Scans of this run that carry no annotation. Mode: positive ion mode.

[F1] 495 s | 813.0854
       m/e  Intensity
=====================
   810.609         50
   809.643         35
   809.586         50
   794.690        999
   794.624         35
   788.624         69
   750.561         39
   632.634        438
   616.632         44
   614.623        253
   607.567         35
   368.385         40
   292.297         54
   264.268        230
   185.074         33
   184.074        334

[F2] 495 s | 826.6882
       m/e  Intensity
=====================
   815.698        999
   778.607        252
   654.616        102
   184.073        333

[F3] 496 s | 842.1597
       m/e  Intensity
=====================
   842.159        999
   839.697         20
   837.668         13
   834.691         35
   824.724         13
   812.628         25
   784.567         26
   783.575         34
   782.651         13
   742.652         13
   632.636         37
   614.617         24
   526.348         34
   517.340         11
   392.398         17
   360.987          7
   184.074        186
    86.098          9

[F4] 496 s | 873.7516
       m/e  Intensity
=====================
   873.751        182
   815.701        999
   184.073        155

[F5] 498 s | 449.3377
       m/e  Intensity
=====================
   449.338        999
   419.342         31
   410.330         25
   389.051         26
   350.343         66
    59.063        533

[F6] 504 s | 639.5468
       m/e  Intensity
=====================
   639.552        999
   622.346         24
   622.318        136
   622.298         44
   621.619         26
   605.542         17
   604.537        109
   598.451        248
   566.250         39
   510.203         71
   510.175         16
   340.294         45
   340.281         22
   339.297         15
   339.282         58
   223.057         18
   184.080         21
    59.063        110

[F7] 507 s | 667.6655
       m/e  Intensity
=====================
   650.574        175
   649.632        131
   632.564        999
   622.615        218
   604.603        684
   586.592         68
   574.586         46
   368.324        327
   367.320        192
   340.293        290
   339.288        283
   264.266         89
   236.235        111

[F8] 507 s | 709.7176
       m/e  Intensity
=====================
   709.710        999
   622.613        161
   610.618         50
   604.600        468
   586.591         57
   574.579         16
   264.271         29
   236.237         66
    88.114        237

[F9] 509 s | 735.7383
       m/e  Intensity
=====================
   735.728        999
   718.558         16
   682.705         13
   648.628        184
   636.635         70
   636.613         28
   630.619        388
   618.615         78
   612.606         24
   600.597         23
   339.293         17
   282.280         13
   264.268         28
   262.254         65
   184.073         20
    88.113        182

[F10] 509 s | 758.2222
       m/e  Intensity
=====================
   758.220        999
   741.201          6
   503.106        135
   475.001          6
   429.088         98
   415.036         57
   355.071         56
   341.019         77
   326.965         14
   295.103          9
   281.051        177
   266.999          8
   221.084         38
   207.032         14
   184.073          8
   147.066         19

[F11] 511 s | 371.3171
       m/e  Intensity
=====================
   354.381        358
   354.353        215
   354.154         72
   197.118        373
   155.083        142
   141.105         45
   129.056        518
   111.041        240
   101.117        229
   101.062        153
   100.109        456
    93.072        110
    88.114         89
    71.086         64
    59.063        999

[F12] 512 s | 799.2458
       m/e  Intensity
=====================
   799.246        999
   781.539          6
   768.128         12
   760.572          6
   670.622         16
   462.364         32
   392.286         21
   338.275         52
   337.271         27
   184.073         52
    59.062         63

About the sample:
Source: Homo sapiens
This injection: material: plasma; clinical group: healthy control; treatment: peak exercise; method: reversed-phase LC-MS, positive mode, QTOF
Dataset: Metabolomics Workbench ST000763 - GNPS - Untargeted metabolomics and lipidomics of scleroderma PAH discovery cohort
